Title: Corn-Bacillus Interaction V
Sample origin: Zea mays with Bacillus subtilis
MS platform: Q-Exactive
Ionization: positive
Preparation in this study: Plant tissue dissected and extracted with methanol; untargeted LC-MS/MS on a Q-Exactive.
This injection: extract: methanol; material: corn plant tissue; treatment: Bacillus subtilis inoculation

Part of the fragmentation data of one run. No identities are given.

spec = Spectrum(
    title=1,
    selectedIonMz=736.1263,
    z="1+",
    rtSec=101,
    ms2={163.041: 0.065, 185.042: 0.119, 231.015: 0.091, 240.018: 0.126, 280.018: 0.062, 322.028: 0.073, 366.080: 1.000, 367.082: 0.125, 393.048: 0.059, 395.131: 0.508}
)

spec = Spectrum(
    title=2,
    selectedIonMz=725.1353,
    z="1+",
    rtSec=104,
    ms2={140.072: 0.095, 147.044: 1.000, 163.039: 0.597, 210.011: 0.079, 240.018: 0.149, 250.002: 0.105, 385.034: 0.096, 425.029: 0.219, 443.040: 0.253, 545.072: 0.102}
)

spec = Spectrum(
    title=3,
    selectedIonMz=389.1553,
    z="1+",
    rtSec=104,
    ms2={136.039: 0.156, 140.072: 0.039, 149.023: 0.422, 154.050: 1.000, 155.053: 0.058, 161.060: 0.046, 163.039: 0.331, 164.045: 0.090, 167.036: 0.037, 177.057: 0.034}
)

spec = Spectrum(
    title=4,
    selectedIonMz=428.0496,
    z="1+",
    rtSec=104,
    ms2={222.007: 0.206, 224.023: 0.183, 240.018: 1.000, 258.028: 0.242, 264.017: 0.139, 280.012: 0.398, 282.028: 0.139, 298.023: 0.436, 322.023: 0.489, 340.034: 0.289}
)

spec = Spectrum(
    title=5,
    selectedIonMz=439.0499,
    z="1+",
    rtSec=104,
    ms2={139.039: 0.371, 147.044: 0.467, 158.974: 0.348, 231.018: 0.354, 234.990: 0.885, 239.023: 0.513, 255.017: 1.000, 273.027: 0.794, 279.018: 0.413, 411.060: 0.456}
)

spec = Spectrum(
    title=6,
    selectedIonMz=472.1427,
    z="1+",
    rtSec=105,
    ms2={163.040: 0.059, 178.049: 0.032, 248.057: 0.077, 278.068: 0.110, 292.082: 0.030, 410.106: 0.164, 411.113: 0.053, 442.132: 0.354, 443.140: 0.070, 472.142: 1.000}
)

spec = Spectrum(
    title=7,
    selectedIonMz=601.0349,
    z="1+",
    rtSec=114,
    ms2={131.002: 0.153, 147.044: 1.000, 148.047: 0.109, 149.012: 0.113, 150.991: 0.200, 158.996: 0.161, 177.007: 0.198, 239.024: 0.190, 264.986: 0.274, 454.998: 0.331}
)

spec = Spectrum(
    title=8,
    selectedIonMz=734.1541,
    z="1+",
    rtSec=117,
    ms2={150.057: 0.109, 166.050: 0.167, 178.050: 1.000, 179.053: 0.451, 180.058: 0.156, 194.045: 0.195, 196.061: 0.214, 197.064: 0.123, 380.095: 0.683, 381.099: 0.125}
)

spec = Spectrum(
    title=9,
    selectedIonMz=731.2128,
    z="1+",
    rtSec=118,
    ms2={124.039: 0.037, 150.055: 0.099, 166.050: 0.172, 178.050: 1.000, 179.053: 0.102, 194.045: 0.205, 195.048: 0.020, 196.060: 0.256, 197.064: 0.025, 212.055: 0.080}
)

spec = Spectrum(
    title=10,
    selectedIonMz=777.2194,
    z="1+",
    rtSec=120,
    ms2={166.050: 0.876, 167.053: 0.079, 181.037: 0.121, 194.045: 1.000, 195.048: 0.110, 196.060: 0.568, 212.055: 0.371, 224.055: 0.953, 225.059: 0.129, 242.066: 0.216}
)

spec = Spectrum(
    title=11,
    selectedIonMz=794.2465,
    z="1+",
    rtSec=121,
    ms2={166.050: 0.178, 181.037: 0.104, 194.045: 0.198, 196.060: 0.624, 197.064: 0.066, 212.055: 0.114, 224.055: 1.000, 225.059: 0.130, 242.066: 0.506, 243.069: 0.063}
)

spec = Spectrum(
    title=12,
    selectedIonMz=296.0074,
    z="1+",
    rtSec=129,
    ms2={84.960: 1.000, 102.970: 0.223, 120.981: 0.088, 200.030: 0.222, 232.928: 0.088, 246.035: 0.073, 256.019: 0.499, 274.030: 0.113, 277.997: 0.107, 296.007: 0.249}
)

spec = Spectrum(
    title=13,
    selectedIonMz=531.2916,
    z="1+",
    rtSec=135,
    ms2={140.070: 0.036, 147.045: 0.061, 277.191: 0.191, 369.239: 0.287, 370.249: 0.032, 385.030: 0.122, 403.033: 0.261, 415.041: 0.084, 421.053: 0.034, 531.291: 1.000}
)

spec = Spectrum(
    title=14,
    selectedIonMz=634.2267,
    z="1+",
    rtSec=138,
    ms2={93.034: 0.092, 121.065: 0.151, 149.060: 0.329, 153.091: 0.129, 177.055: 0.301, 181.086: 0.233, 198.056: 0.101, 209.081: 1.000, 210.084: 0.145, 216.063: 0.247}
)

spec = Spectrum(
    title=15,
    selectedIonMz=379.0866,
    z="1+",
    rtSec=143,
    ms2={95.010: 0.538, 96.018: 0.431, 97.026: 0.596, 113.021: 0.533, 125.021: 0.372, 127.037: 0.359, 128.044: 0.233, 141.052: 0.533, 157.047: 0.492, 169.047: 1.000}
)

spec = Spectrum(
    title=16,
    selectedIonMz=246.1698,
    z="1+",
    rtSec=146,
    ms2={84.960: 0.026, 107.086: 0.028, 109.102: 0.029, 124.087: 1.000, 133.102: 0.029, 154.123: 0.115, 163.041: 0.069, 186.149: 0.464, 187.153: 0.041, 246.173: 0.098}
)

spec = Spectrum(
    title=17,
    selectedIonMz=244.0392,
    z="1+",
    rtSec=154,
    ms2={166.052: 0.037, 179.997: 0.225, 197.015: 0.042, 198.007: 1.000, 199.011: 0.091, 216.018: 0.155, 221.027: 0.039}
)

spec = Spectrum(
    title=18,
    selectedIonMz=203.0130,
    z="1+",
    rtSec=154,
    ms2={84.960: 0.034, 118.023: 0.065, 127.028: 0.138, 132.022: 0.041, 139.982: 0.078, 141.026: 0.516, 150.031: 1.000, 159.037: 0.070, 162.010: 0.023, 198.007: 0.063}
)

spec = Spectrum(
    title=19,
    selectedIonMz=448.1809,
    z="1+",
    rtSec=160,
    ms2={85.029: 0.058, 207.141: 0.081, 213.130: 0.043, 217.001: 0.045, 231.142: 0.072, 249.148: 0.239, 287.026: 0.048, 287.054: 1.000, 288.057: 0.142, 413.151: 0.057}
)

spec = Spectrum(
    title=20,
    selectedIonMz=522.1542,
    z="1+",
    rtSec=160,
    ms2={213.090: 0.166, 247.042: 0.304, 263.066: 0.172, 264.073: 0.151, 376.085: 1.000, 377.089: 0.192, 378.105: 0.151, 419.128: 0.420, 447.122: 0.532, 522.154: 0.422}
)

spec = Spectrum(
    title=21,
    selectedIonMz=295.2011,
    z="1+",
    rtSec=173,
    ms2={84.960: 0.024, 176.938: 0.020, 204.933: 0.041, 214.918: 0.022, 232.928: 0.181, 235.181: 0.020, 250.939: 0.122, 263.175: 0.242, 264.179: 0.051, 295.201: 1.000}
)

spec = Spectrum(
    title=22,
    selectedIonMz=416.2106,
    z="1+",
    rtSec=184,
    ms2={93.071: 0.039, 145.102: 0.046, 159.120: 0.031, 275.186: 0.032, 283.065: 0.031, 322.171: 0.194, 326.201: 0.149, 354.191: 1.000, 355.196: 0.191, 416.210: 0.032}
)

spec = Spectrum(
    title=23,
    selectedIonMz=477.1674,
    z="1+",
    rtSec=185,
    ms2={85.029: 0.099, 89.060: 0.078, 98.877: 0.057, 105.019: 0.119, 139.113: 0.065, 157.101: 0.058, 195.176: 0.106, 347.108: 0.078, 438.413: 0.071, 477.168: 1.000}
)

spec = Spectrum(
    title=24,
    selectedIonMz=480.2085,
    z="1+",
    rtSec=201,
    ms2={121.065: 0.102, 185.135: 0.069, 203.143: 0.081, 213.127: 0.081, 231.138: 0.170, 249.148: 1.000, 250.152: 0.203, 259.133: 0.069, 277.147: 0.055, 427.161: 0.077}
)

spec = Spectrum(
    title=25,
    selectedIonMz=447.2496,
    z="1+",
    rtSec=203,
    ms2={105.071: 0.029, 138.055: 0.177, 206.930: 0.024, 287.059: 0.030, 287.141: 0.048, 289.120: 0.079, 290.129: 0.036, 402.279: 0.027, 415.228: 0.048, 447.249: 1.000}
)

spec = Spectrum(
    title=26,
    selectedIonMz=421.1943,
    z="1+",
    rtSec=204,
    ms2={81.071: 0.033, 85.059: 0.028, 107.087: 0.034, 127.990: 0.032, 181.061: 0.029, 231.103: 0.029, 232.930: 0.028, 289.100: 0.033, 293.070: 0.032, 421.193: 1.000}
)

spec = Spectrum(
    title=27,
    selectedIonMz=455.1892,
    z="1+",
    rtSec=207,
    ms2={114.030: 0.285, 140.070: 0.091, 166.052: 0.096, 184.076: 0.238, 229.035: 0.116, 248.140: 0.079, 249.148: 0.112, 397.181: 0.284, 413.269: 0.074, 455.189: 1.000}
)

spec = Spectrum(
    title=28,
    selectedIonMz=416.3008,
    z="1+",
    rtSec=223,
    ms2={210.149: 0.204, 228.159: 0.158, 242.175: 0.473, 260.185: 1.000, 261.189: 0.184, 273.230: 0.124, 279.206: 0.290, 315.127: 0.117, 333.133: 0.439, 365.167: 0.095}
)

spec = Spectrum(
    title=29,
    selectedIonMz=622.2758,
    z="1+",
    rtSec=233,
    ms2={184.073: 0.233, 251.067: 0.053, 278.078: 0.187, 349.181: 0.293, 350.189: 0.046, 475.230: 0.061, 493.234: 0.745, 494.238: 0.335, 495.242: 0.045, 622.278: 1.000}
)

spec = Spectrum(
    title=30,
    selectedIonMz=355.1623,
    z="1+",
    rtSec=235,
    ms2={90.977: 0.429, 102.091: 1.000, 104.072: 0.149, 166.050: 0.218, 184.134: 0.174, 202.084: 0.370, 203.091: 0.201, 220.935: 0.386, 288.924: 0.106, 306.173: 0.097}
)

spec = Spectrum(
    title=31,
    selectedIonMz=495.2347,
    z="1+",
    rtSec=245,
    ms2={111.044: 0.167, 137.060: 1.000, 231.175: 0.226, 249.185: 0.198, 277.179: 0.987, 278.183: 0.266, 295.190: 0.349, 351.216: 0.558, 352.227: 0.171, 383.244: 0.171}
)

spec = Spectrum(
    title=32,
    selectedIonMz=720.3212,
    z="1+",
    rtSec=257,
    ms2={157.049: 0.116, 169.047: 0.233, 200.032: 0.826, 347.225: 0.152, 379.087: 0.752, 380.094: 1.000, 381.104: 0.148, 509.270: 0.295, 510.285: 0.132, 512.262: 0.170}
)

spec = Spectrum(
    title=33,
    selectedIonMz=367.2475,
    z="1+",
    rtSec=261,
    ms2={81.070: 0.281, 95.086: 0.188, 105.071: 0.224, 107.087: 0.208, 109.102: 0.216, 133.101: 0.245, 275.204: 0.224, 293.210: 0.635, 294.219: 0.275, 367.245: 1.000}
)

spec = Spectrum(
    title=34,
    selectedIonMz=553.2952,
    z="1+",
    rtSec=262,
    ms2={86.097: 0.114, 104.107: 0.032, 125.000: 0.061, 184.073: 1.000, 185.077: 0.096, 553.298: 0.298}
)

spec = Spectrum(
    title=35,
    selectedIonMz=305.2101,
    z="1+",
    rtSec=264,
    ms2={81.070: 1.000, 95.086: 0.469, 107.086: 0.463, 109.065: 0.465, 109.101: 0.389, 119.086: 0.613, 145.101: 0.454, 149.096: 0.423, 273.185: 0.727, 289.179: 0.827}
)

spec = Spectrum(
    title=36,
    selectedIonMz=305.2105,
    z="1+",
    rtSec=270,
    ms2={81.070: 1.000, 91.054: 0.501, 95.086: 0.678, 105.070: 0.644, 107.086: 0.680, 119.086: 0.573, 123.081: 0.522, 159.080: 0.660, 289.179: 0.861, 305.215: 0.771}
)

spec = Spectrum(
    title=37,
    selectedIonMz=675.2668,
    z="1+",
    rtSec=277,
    ms2={497.182: 0.163, 498.196: 0.067, 557.205: 0.033, 643.250: 0.089, 644.248: 0.173, 645.259: 0.111, 646.267: 0.032, 657.266: 0.089, 658.274: 0.067, 675.266: 1.000}
)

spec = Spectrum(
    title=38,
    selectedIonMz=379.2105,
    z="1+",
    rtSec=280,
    ms2={135.043: 0.066, 195.102: 0.054, 207.101: 0.026, 219.099: 1.000, 220.103: 0.171, 269.179: 0.066, 293.140: 0.065, 331.193: 0.073, 362.237: 0.081, 379.207: 0.497}
)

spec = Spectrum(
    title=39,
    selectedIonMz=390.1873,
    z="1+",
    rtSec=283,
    ms2={105.070: 0.095, 149.023: 1.000, 167.034: 0.093, 255.094: 0.106, 267.090: 0.166, 269.106: 0.235, 285.100: 0.187, 331.158: 0.067, 349.169: 0.162, 367.179: 0.146}
)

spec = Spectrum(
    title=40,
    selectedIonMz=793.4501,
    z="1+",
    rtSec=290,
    ms2={379.245: 0.132, 380.249: 0.031, 437.193: 1.000, 438.197: 0.289, 439.200: 0.034}
)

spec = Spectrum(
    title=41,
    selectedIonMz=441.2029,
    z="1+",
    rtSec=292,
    ms2={134.982: 0.379, 267.126: 0.117, 283.126: 0.109, 286.237: 0.211, 329.208: 0.735, 330.214: 0.206, 347.219: 0.736, 348.223: 0.201, 424.351: 0.101, 441.201: 1.000}
)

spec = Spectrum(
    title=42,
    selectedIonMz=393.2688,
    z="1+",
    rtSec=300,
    ms2={149.023: 0.033, 150.027: 0.023, 221.115: 0.134, 237.110: 0.021, 277.141: 0.026, 309.135: 0.018, 347.219: 0.041, 361.204: 0.017, 375.214: 0.030, 393.268: 1.000}
)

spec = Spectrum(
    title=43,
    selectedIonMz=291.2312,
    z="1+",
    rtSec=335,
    ms2={79.054: 0.512, 81.070: 0.554, 93.070: 1.000, 95.085: 0.508, 107.086: 0.709, 109.101: 0.311, 119.086: 0.240, 121.101: 0.738, 135.117: 0.784, 149.132: 0.466}
)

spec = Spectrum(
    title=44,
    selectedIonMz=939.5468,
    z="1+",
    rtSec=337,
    ms2={497.181: 0.193, 498.183: 0.105, 556.195: 1.000, 557.197: 0.536, 558.196: 0.191, 629.225: 0.785, 630.227: 0.458, 631.226: 0.151, 661.251: 0.220, 662.253: 0.141}
)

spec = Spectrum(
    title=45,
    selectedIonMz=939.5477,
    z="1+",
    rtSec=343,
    ms2={497.181: 0.183, 556.195: 0.991, 557.198: 0.512, 558.196: 0.156, 569.203: 0.102, 629.225: 1.000, 630.227: 0.548, 631.226: 0.192, 661.251: 0.309, 662.254: 0.178}
)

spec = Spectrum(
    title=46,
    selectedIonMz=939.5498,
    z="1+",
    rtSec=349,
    ms2={497.181: 0.172, 556.195: 0.960, 557.197: 0.556, 558.197: 0.172, 569.203: 0.086, 629.224: 1.000, 630.227: 0.579, 631.224: 0.190, 661.251: 0.320, 662.254: 0.177}
)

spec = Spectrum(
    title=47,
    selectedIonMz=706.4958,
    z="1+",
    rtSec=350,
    ms2={383.140: 0.290, 439.203: 0.567, 440.206: 0.136, 495.265: 1.000, 496.269: 0.263, 551.328: 0.466, 552.331: 0.141, 607.391: 0.414, 608.394: 0.148, 663.453: 0.279}
)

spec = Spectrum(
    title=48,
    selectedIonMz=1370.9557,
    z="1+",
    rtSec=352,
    ms2={383.140: 0.206, 439.203: 0.479, 495.265: 1.000, 496.269: 0.360, 551.328: 0.508, 552.331: 0.220, 607.391: 0.510, 608.394: 0.241, 663.454: 0.743, 664.457: 0.418}
)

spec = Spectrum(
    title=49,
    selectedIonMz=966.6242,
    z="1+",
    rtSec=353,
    ms2={117.092: 0.024, 203.106: 0.107, 219.175: 0.044, 259.131: 0.032, 259.169: 1.000, 260.172: 0.170, 372.176: 0.037, 390.188: 0.034, 404.196: 0.070, 405.207: 0.026}
)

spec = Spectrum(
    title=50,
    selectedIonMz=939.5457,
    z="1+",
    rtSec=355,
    ms2={497.182: 0.186, 498.183: 0.106, 556.195: 0.896, 557.197: 0.515, 558.196: 0.161, 629.224: 1.000, 630.227: 0.588, 631.225: 0.191, 661.251: 0.350, 662.254: 0.208}
)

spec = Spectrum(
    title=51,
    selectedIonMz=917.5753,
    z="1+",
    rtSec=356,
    ms2={503.246: 0.199, 551.265: 1.000, 552.270: 0.502, 565.243: 0.241, 579.262: 0.235, 621.272: 0.243, 639.281: 0.462, 640.282: 0.233, 641.261: 0.281, 917.581: 0.194}
)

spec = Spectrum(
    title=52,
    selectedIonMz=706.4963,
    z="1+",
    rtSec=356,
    ms2={327.077: 0.135, 383.141: 0.333, 439.203: 0.604, 495.265: 1.000, 496.269: 0.279, 551.328: 0.507, 552.331: 0.155, 607.391: 0.510, 608.394: 0.170, 663.453: 0.325}
)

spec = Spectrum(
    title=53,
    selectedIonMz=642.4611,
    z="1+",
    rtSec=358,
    ms2={107.087: 0.043, 217.123: 0.096, 235.133: 0.526, 236.137: 0.083, 263.127: 0.402, 264.131: 0.092, 280.158: 0.056, 281.138: 1.000, 282.141: 0.177, 299.153: 0.101}
)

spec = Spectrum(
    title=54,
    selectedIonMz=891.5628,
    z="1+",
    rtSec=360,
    ms2={423.218: 0.886, 424.222: 0.401, 495.239: 0.252, 569.277: 0.336, 570.264: 0.330, 571.254: 0.778, 572.259: 0.262, 612.258: 0.820, 613.264: 1.000, 614.269: 0.343}
)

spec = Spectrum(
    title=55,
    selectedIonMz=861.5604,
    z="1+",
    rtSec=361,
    ms2={107.049: 0.314, 163.112: 0.477, 415.175: 0.680, 463.212: 0.293, 471.237: 0.399, 527.300: 0.286, 535.235: 0.446, 582.286: 0.327, 583.291: 1.000, 584.299: 0.312}
)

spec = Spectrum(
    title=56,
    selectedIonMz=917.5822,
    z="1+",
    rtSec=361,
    ms2={503.245: 0.410, 504.247: 0.219, 551.264: 0.596, 552.271: 0.553, 565.244: 0.529, 579.260: 0.612, 580.263: 0.291, 639.281: 1.000, 640.285: 0.442, 917.581: 0.375}
)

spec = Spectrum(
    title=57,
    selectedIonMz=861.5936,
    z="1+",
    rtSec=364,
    ms2={449.206: 0.222, 463.212: 0.243, 464.219: 0.189, 475.212: 0.194, 535.234: 0.367, 536.239: 0.243, 582.283: 0.400, 583.292: 1.000, 584.295: 0.406, 861.588: 0.714}
)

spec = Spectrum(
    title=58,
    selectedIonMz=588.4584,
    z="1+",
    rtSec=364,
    ms2={123.080: 0.066, 139.075: 0.151, 167.070: 0.128, 169.086: 0.062, 185.081: 0.123, 195.065: 0.106, 213.076: 1.000, 214.079: 0.126, 269.138: 0.171, 275.200: 0.159}
)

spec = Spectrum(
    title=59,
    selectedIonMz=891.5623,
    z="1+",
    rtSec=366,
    ms2={423.218: 0.964, 424.222: 0.414, 539.241: 0.366, 569.275: 0.328, 570.244: 0.422, 571.254: 0.856, 572.257: 0.292, 612.258: 0.874, 613.264: 1.000, 614.268: 0.343}
)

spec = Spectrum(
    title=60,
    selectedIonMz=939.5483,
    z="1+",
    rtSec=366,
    ms2={497.181: 0.207, 498.185: 0.088, 556.195: 1.000, 557.198: 0.545, 558.197: 0.156, 629.224: 0.797, 630.227: 0.477, 631.226: 0.158, 661.251: 0.223, 662.254: 0.136}
)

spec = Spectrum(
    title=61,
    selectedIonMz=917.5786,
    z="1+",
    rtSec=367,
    ms2={503.244: 0.714, 565.245: 0.666, 579.260: 0.679, 580.265: 0.383, 581.239: 0.898, 599.250: 0.501, 639.282: 1.000, 640.285: 0.391, 859.537: 0.394, 917.577: 0.460}
)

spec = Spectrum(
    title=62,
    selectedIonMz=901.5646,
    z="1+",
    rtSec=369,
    ms2={531.239: 0.636, 545.217: 0.717, 546.220: 0.275, 559.234: 0.258, 563.267: 0.488, 591.260: 1.000, 592.263: 0.456, 605.239: 0.991, 606.242: 0.406, 623.279: 0.332}
)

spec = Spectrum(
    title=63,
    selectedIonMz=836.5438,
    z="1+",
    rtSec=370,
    ms2={343.129: 0.188, 403.150: 1.000, 404.153: 0.225, 416.160: 0.148, 434.172: 0.110, 462.166: 0.656, 463.169: 0.229, 494.192: 0.729, 495.195: 0.235, 681.447: 0.092}
)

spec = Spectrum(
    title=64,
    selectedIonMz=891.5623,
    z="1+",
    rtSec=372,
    ms2={423.218: 0.877, 424.222: 0.354, 495.240: 0.225, 569.265: 0.308, 570.245: 0.377, 571.254: 1.000, 572.258: 0.366, 612.258: 0.870, 613.264: 0.984, 614.269: 0.332}
)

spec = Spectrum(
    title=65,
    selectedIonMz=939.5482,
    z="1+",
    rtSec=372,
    ms2={497.181: 0.195, 498.184: 0.102, 556.196: 1.000, 557.198: 0.529, 558.197: 0.168, 629.225: 0.798, 630.227: 0.478, 631.225: 0.172, 661.251: 0.205, 662.253: 0.118}
)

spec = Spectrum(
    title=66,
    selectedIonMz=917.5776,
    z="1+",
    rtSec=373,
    ms2={503.244: 0.833, 504.247: 0.338, 552.273: 0.316, 565.245: 0.845, 566.248: 0.333, 579.260: 0.894, 580.265: 0.488, 639.282: 1.000, 640.284: 0.372, 917.578: 0.446}
)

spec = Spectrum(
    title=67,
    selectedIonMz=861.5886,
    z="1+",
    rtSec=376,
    ms2={449.196: 0.210, 463.212: 0.349, 475.212: 0.187, 535.234: 0.374, 536.237: 0.342, 551.277: 0.175, 582.284: 0.378, 583.292: 1.000, 584.295: 0.391, 861.587: 0.882}
)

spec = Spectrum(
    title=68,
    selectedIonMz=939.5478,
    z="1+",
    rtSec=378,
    ms2={497.181: 0.204, 556.195: 1.000, 557.198: 0.513, 558.196: 0.160, 601.231: 0.096, 629.224: 0.769, 630.227: 0.469, 631.225: 0.146, 661.251: 0.169, 662.253: 0.106}
)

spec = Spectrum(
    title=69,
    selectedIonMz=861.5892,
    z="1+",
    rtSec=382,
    ms2={463.212: 0.273, 464.227: 0.206, 475.222: 0.190, 535.233: 0.435, 536.238: 0.331, 551.275: 0.183, 582.285: 0.401, 583.293: 1.000, 584.297: 0.396, 861.587: 0.761}
)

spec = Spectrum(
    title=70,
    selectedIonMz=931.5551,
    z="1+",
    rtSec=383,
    ms2={493.234: 0.114, 565.245: 1.000, 566.251: 0.800, 567.255: 0.214, 593.256: 0.174, 621.258: 0.085, 623.263: 0.098, 653.262: 0.505, 654.264: 0.234, 655.286: 0.089}
)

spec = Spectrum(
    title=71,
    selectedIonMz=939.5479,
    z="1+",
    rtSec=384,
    ms2={497.182: 0.156, 556.195: 1.000, 557.198: 0.552, 558.196: 0.169, 601.230: 0.214, 602.233: 0.192, 629.225: 0.835, 630.227: 0.493, 631.226: 0.162, 661.251: 0.156}
)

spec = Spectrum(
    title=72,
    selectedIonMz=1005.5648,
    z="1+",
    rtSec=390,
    ms2={474.778: 0.053, 497.185: 0.056, 556.195: 0.766, 629.224: 0.683, 659.369: 0.090, 661.262: 0.160, 681.355: 0.090, 937.586: 1.000, 938.590: 0.742, 939.603: 0.164}
)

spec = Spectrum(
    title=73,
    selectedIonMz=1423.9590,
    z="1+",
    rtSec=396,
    ms2={313.180: 0.112, 510.202: 0.033, 539.242: 1.000, 540.245: 0.338, 541.248: 0.030, 553.390: 0.135, 554.392: 0.039, 615.258: 0.059, 893.555: 0.156, 894.559: 0.097}
)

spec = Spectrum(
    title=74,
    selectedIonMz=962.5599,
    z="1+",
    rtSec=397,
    ms2={539.242: 1.000, 540.245: 0.677, 541.247: 0.155, 561.225: 0.139, 562.227: 0.129, 615.271: 0.049, 683.371: 0.070, 893.550: 0.105, 894.561: 0.093, 895.585: 0.072}
)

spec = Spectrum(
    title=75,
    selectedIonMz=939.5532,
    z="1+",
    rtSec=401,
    ms2={497.182: 0.183, 498.185: 0.098, 556.196: 1.000, 557.198: 0.520, 558.196: 0.164, 629.225: 0.687, 630.228: 0.409, 631.226: 0.139, 661.252: 0.100, 662.257: 0.065}
)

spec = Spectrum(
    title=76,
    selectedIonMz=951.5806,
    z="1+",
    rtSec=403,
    ms2={440.171: 0.188, 538.219: 0.663, 539.226: 0.447, 540.242: 0.195, 580.242: 0.205, 581.248: 0.181, 597.235: 1.000, 598.236: 0.535, 672.295: 0.201, 951.589: 0.468}
)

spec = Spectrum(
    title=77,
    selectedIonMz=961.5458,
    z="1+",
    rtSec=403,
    ms2={539.241: 1.000, 540.245: 0.405, 541.249: 0.057, 561.224: 0.172, 562.227: 0.073, 615.259: 0.070, 619.232: 0.048, 893.555: 0.135, 894.557: 0.110, 915.560: 0.038}
)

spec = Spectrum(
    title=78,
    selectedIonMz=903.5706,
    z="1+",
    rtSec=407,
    ms2={503.244: 0.618, 521.254: 0.289, 537.250: 0.625, 538.256: 0.826, 539.260: 0.312, 565.244: 0.575, 607.255: 0.258, 625.265: 1.000, 626.270: 0.371, 903.568: 0.341}
)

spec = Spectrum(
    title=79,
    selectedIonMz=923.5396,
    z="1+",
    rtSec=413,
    ms2={380.178: 0.300, 521.256: 0.483, 537.224: 0.697, 569.214: 1.000, 570.220: 0.448, 613.204: 0.741, 614.223: 0.301, 645.235: 0.880, 646.248: 0.266, 799.567: 0.388}
)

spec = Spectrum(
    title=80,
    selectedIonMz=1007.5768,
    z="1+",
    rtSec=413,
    ms2={556.196: 0.730, 557.198: 0.418, 558.202: 0.111, 629.224: 0.414, 630.229: 0.224, 661.260: 0.118, 683.374: 0.214, 939.604: 1.000, 940.606: 0.644, 941.626: 0.072}
)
